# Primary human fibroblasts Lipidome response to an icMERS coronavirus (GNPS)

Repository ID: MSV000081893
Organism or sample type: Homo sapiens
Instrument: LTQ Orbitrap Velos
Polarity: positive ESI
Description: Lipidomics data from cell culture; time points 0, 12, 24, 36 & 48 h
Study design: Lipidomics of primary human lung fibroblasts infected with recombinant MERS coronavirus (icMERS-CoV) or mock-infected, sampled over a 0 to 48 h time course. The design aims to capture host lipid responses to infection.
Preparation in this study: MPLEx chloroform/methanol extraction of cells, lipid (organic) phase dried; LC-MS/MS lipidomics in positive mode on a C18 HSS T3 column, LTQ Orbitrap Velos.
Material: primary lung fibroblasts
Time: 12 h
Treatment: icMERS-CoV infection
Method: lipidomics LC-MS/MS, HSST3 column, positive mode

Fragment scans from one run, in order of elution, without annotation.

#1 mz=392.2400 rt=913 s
306.1807 15
307.1837 43
308.1860 56
309.1695 2
364.2490 2
374.2401 1
392.2435 100

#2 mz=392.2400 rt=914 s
223.0970 3
224.1914 5
289.2182 3
290.2275 4
306.2368 32
307.2170 100
308.1991 97
309.1626 15
363.3228 4
364.2867 5
373.2979 2
374.2951 22

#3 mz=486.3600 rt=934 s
106.8913 6
116.1067 100
117.1100 17
123.1164 38
133.0853 6
142.1223 7
198.1844 6
199.0721 35
199.1866 5
275.2177 4
278.2862 4
299.1606 36
315.1302 4
357.8261 4
399.2511 11
439.3207 5
460.7400 4
470.9304 3

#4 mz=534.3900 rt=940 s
90.0629 15
121.0645 19
133.0856 100
134.0889 40
135.0898 13
165.0904 28
166.0941 21
177.1116 27
178.1150 15
209.1169 15
210.1198 14
233.1900 13
234.1926 14
235.1958 12
277.2156 32
278.2188 38
279.2220 37
322.2441 10
323.2477 12
404.2345 27
405.2370 49
517.3622 48

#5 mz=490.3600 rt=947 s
104.1067 37
121.0642 20
122.0680 13
133.0856 82
134.0888 34
135.0895 13
165.0904 35
166.0939 26
177.1117 22
178.1149 16
209.1166 18
210.1203 15
211.1227 12
234.1923 11
277.2159 25
278.2186 37
279.2219 39
359.2046 10
360.2085 61
361.2112 100
431.2153 71
473.3361 50

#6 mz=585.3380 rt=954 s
159.1321 2
216.1090 52
216.8738 2
298.2208 9
331.2375 4
371.2517 100
372.1888 5
397.2730 3
416.3032 4
453.4116 5
538.4071 10
567.4849 4
568.4141 3

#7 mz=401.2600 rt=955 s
98.9839 48
101.0961 43
102.0985 28
105.9420 26
106.8878 23
106.8924 20
112.9023 17
143.0097 32
152.8683 17
176.2069 19
176.2116 18
199.0718 100
200.0757 89
201.0771 95
311.2981 25
329.3630 19
340.2266 54
352.2972 19
365.3196 26

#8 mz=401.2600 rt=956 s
199.0738 11
200.0705 8
201.0567 7
299.2322 35
300.2177 76
301.2028 100
301.9180 3
383.3826 2

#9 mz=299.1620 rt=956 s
95.0856 4
97.1010 4
98.9840 28
101.0958 27
109.1013 4
121.0282 7
124.9996 12
135.0799 4
143.0099 33
149.0593 33
199.0722 70
215.1059 8
215.1417 4
243.0993 4
243.1376 5
256.2622 12
257.2650 4
270.2782 100
271.2031 3
271.2816 39
281.1885 5
299.1654 11

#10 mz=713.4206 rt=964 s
123.1166 14
159.0648 4
166.1586 4
202.1067 3
216.1223 100
242.1380 6
285.1803 3
298.2005 27
499.3001 20
713.4205 31

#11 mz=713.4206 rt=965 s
159.0555 3
216.1126 74
216.9789 3
242.2247 4
298.2365 60
367.4245 2
416.2651 14
459.4096 3
499.3966 100
500.4387 4
525.3704 3
538.4854 5
573.6565 2
581.4839 46
582.5210 3
677.5706 2
678.7010 4
695.3501 4
696.4463 4
704.7948 4

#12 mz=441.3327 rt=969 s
269.2402 13
283.2645 22
309.2385 10
311.2437 10
319.2292 33
325.3173 10
335.3237 9
365.3032 15
367.3420 12
381.3680 32
383.3803 26
385.2313 15
391.7641 25
392.3945 17
395.3572 11
397.4776 12
400.3026 15
405.4730 20
409.2715 23
423.2866 100
424.3509 68
432.7163 10

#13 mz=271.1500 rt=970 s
93.0698 6
121.0645 100
133.0856 22
147.0801 8
165.0905 49
177.1116 2
183.1010 3
209.1166 8
227.1268 2
271.1509 10

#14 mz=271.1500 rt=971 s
89.0392 20
121.0272 8
133.0458 27
147.0317 3
165.0578 100
165.8415 3
177.0845 35
183.0529 16
209.0927 56
227.1387 9
253.2130 10

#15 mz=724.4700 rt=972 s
103.0388 100
104.0420 16
105.0428 5
121.0645 7
133.0855 5
147.0646 8
147.0799 5
148.0836 2
165.0903 7
166.0937 3
191.0913 2
233.1892 11
234.1924 9
235.1168 3
235.1960 3
277.2154 15
278.2186 14
279.2216 5

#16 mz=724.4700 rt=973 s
175.1427 4
191.0252 7
233.2445 5
234.1790 6
235.0959 29
236.0928 14
277.2222 27
278.2340 26
279.1746 18
280.1999 7
299.2667 5
321.2405 17
322.2751 16
323.1841 12
324.1890 6
367.2620 4
411.2928 4
593.3958 6
594.3832 23
595.3914 9
706.5016 100
707.5386 54

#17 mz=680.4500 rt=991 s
103.0388 100
104.0420 18
105.0430 8
121.0644 6
122.0681 2
133.0853 4
147.0645 8
147.0801 4
165.0906 8
166.0940 3
191.0910 2
233.1895 10
234.1928 7
235.1165 2
235.1967 3
277.2155 13
278.2186 10
279.2220 7
495.2775 4
578.3525 7
596.3632 3

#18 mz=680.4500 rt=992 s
191.0709 7
209.1260 6
233.1373 5
234.1702 8
235.0714 27
236.0687 19
277.2286 27
278.1747 29
279.1531 23
280.0955 9
321.2359 16
322.2498 19
323.1837 12
324.2173 6
549.2883 7
550.3159 28
551.3333 21
577.5237 8
578.5305 9
661.6068 6
662.5095 59
663.4983 100

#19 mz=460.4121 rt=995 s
140.1424 7
321.2754 31
322.2704 2
339.2239 2
347.2792 8
348.3192 100
349.2534 8
401.2813 2
402.3483 2
403.3136 3
404.3365 11
415.4041 3
418.3021 2
424.3447 3
425.3148 5
442.3932 17
443.3684 20
451.7896 5

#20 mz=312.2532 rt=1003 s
183.0927 100
183.8744 3
263.2844 3
270.3374 5
280.3365 2
281.3030 11
294.3110 11
295.3371 5

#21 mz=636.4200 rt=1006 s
103.0389 100
104.0422 22
105.0430 10
121.0646 8
122.0679 3
133.0856 4
147.0649 8
147.0802 5
148.0683 3
148.0833 3
165.0905 9
166.0940 5
209.1167 2
233.1893 10
234.1926 9
235.1169 4
235.1958 4
236.1203 2
277.2157 14
278.2190 15
279.2220 10
636.4246 4

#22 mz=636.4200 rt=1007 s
147.0289 3
165.1025 3
191.1568 4
209.2133 4
210.1406 3
234.2411 4
235.1378 18
236.0968 12
237.1064 7
277.2742 16
278.2675 17
279.2308 19
280.2586 6
281.2730 4
321.2825 9
322.2806 13
323.2831 14
505.2898 4
506.3894 21
507.3643 42
618.7525 14
619.5268 100

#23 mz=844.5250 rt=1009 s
227.1620 100
235.0830 3
359.3968 2
487.3517 6
531.4497 5
601.4506 2
659.7927 7
745.0177 3
826.9630 12
827.6450 41

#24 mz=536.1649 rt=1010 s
147.0652 3
149.0444 63
167.0550 19
221.0836 12
223.0629 9
225.0423 8
239.0941 8
281.0505 61
283.0292 2
299.0611 100
326.9649 7
341.0170 8
344.9753 34
355.0689 3
359.0276 15
415.0354 20

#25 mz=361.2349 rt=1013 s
123.1545 7
151.1053 4
165.1890 6
175.1664 4
221.2111 6
235.2512 6
239.1942 9
249.2855 4
258.3017 4
263.2868 5
273.2903 4
277.2689 5
287.3584 10
303.3545 9
305.2727 11
315.3353 13
319.2143 8
325.3788 12
329.2808 9
333.3514 7
343.3341 100
344.2578 20

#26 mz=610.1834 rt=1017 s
149.0445 17
167.0551 5
221.0837 24
225.0428 2
227.1999 18
239.0943 16
266.9986 4
281.0507 13
285.0091 27
299.0612 22
344.9760 5
355.0692 100
400.9840 11
415.0357 10
418.9946 8
489.0542 2

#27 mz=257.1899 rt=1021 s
103.0050 2
109.1468 4
111.1251 2
128.9511 2
141.0533 3
147.0641 3
149.1842 3
157.1160 4
163.1354 2
169.2077 3
173.1272 8
185.1753 3
187.0780 9
195.0685 3
199.1919 12
201.2511 19
211.1265 6
215.2387 12
221.2135 12
239.2191 100
240.2461 6

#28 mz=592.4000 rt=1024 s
103.0388 100
104.0421 22
105.0428 10
121.0646 10
122.0677 4
133.0856 4
147.0646 8
147.0800 3
148.0682 3
165.0906 10
166.0938 6
209.1162 2
210.1201 3
233.1894 8
234.1926 8
235.1176 4
235.1960 4
236.1196 3
277.2156 11
278.2188 12
279.2220 10
592.4052 3

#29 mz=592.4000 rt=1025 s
165.0760 4
191.0407 4
192.1449 4
209.0674 7
210.1179 6
235.1099 15
236.0984 12
237.0605 7
277.2189 14
278.2077 16
279.2042 19
280.1080 6
281.1052 7
321.2570 9
322.2267 13
323.2139 13
461.2641 12
462.2889 41
463.2765 65
573.8714 3
574.4806 20
575.4467 100

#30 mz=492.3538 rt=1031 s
99.0439 4
111.0811 3
115.1329 2
120.8791 2
138.0490 4
240.2584 3
240.2865 2
281.1949 3
291.1928 4
303.1810 100
311.8381 2
321.1912 6
332.8960 2
363.2740 18
364.2772 17
375.2509 69
380.2715 4
393.3205 4
405.2485 30
418.2208 3
433.4066 2
460.3807 3
